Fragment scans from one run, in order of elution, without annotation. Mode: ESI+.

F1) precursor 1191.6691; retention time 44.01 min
380.246, 2 | 542.327, 23 | 662.459, 4 | 762.602, 2 | 780.595, 9 |
882.649, 6 | 900.660, 100 | 901.519, 4 | 1173.716, 14

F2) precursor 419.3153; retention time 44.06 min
71.102, 4 | 85.096, 11 | 127.075, 33 | 149.008, 40 | 275.083, 100 |
293.138, 25 | 401.322, 12

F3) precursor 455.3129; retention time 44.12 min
174.962, 23 | 217.141, 18 | 267.207, 11 | 315.220, 34 | 329.223, 46 |
371.041, 25 | 385.427, 14 | 395.302, 22 | 396.260, 14 | 397.357, 14 |
399.427, 19 | 411.259, 11 | 413.397, 37 | 422.372, 16 | 423.412, 16 |
436.683, 11 | 437.341, 100 | 438.287, 17

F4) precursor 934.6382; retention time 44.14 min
527.297, 6 | 583.373, 3 | 637.351, 3 | 639.558, 6 | 675.493, 3 |
693.339, 25 | 731.437, 23 | 748.099, 5 | 749.424, 100 | 787.664, 13 |
789.613, 4 | 805.337, 25 | 815.714, 6 | 843.668, 12 | 861.744, 4 |
874.757, 2 | 899.638, 9 | 906.301, 4

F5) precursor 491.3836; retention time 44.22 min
351.235, 4 | 375.209, 5 | 389.402, 5 | 393.335, 4 | 415.268, 6 |
417.440, 11 | 431.397, 17 | 433.378, 19 | 434.503, 5 | 435.457, 8 |
445.471, 4 | 447.201, 4 | 449.459, 4 | 455.233, 5 | 463.454, 5 |
473.413, 100 | 474.235, 19 | 482.768, 14

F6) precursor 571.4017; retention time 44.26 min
311.271, 7 | 339.117, 6 | 369.338, 6 | 371.389, 12 | 372.254, 12 |
399.266, 9 | 446.415, 7 | 486.336, 13 | 487.216, 8 | 511.269, 21 |
512.185, 11 | 513.288, 17 | 514.189, 6 | 515.437, 12 | 527.543, 7 |
553.316, 100 | 554.349, 51 | 562.983, 35

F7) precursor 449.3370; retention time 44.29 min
109.128, 8 | 123.144, 12 | 151.097, 5 | 165.201, 4 | 179.179, 4 |
335.320, 4 | 389.213, 10 | 390.109, 4 | 391.261, 15 | 393.368, 8 |
401.370, 4 | 407.433, 4 | 413.400, 13 | 419.441, 4 | 421.494, 6 |
431.379, 100 | 432.372, 16 | 433.075, 15

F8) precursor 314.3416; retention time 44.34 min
296.320, 60 | 297.246, 2 | 314.342, 100

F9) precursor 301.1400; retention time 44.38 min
124.947, 1 | 142.030, 1 | 181.179, 1 | 240.232, 2 | 245.078, 2 |
282.314, 1 | 301.141, 100

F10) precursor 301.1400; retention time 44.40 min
162.111, 4 | 163.143, 5 | 202.055, 19 | 203.217, 9 | 204.229, 5 |
219.179, 11 | 226.212, 5 | 229.033, 5 | 239.052, 4 | 241.123, 11 |
245.128, 10 | 256.196, 7 | 257.026, 7 | 267.243, 6 | 269.047, 5 |
281.196, 5 | 282.992, 100 | 284.134, 21

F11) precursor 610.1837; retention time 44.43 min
149.045, 18 | 167.055, 6 | 221.084, 28 | 225.042, 3 | 239.094, 15 |
281.050, 13 | 285.009, 30 | 299.061, 23 | 344.976, 5 | 355.069, 100 |
400.984, 10 | 415.036, 10 | 418.995, 8 | 489.052, 2

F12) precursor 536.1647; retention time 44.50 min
149.045, 49 | 167.055, 18 | 221.084, 10 | 223.063, 9 | 225.043, 3 |
239.095, 6 | 281.051, 58 | 299.061, 100 | 326.965, 2 | 341.018, 8 |
344.976, 22 | 359.028, 16 | 415.036, 46 | 417.856, 3 | 476.871, 3 |
503.106, 3

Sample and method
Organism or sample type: Homo sapiens
Mass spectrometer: LTQ Orbitrap Velos
Sample: extract: MPLEx chloroform/methanol, organic phase; method: lipidomics, positive mode, LTQ Orbitrap Velos, HSS T3 column; material: primary human airway epithelial cells; treatment: icMERS-CoV infection; time: 0 h
Project: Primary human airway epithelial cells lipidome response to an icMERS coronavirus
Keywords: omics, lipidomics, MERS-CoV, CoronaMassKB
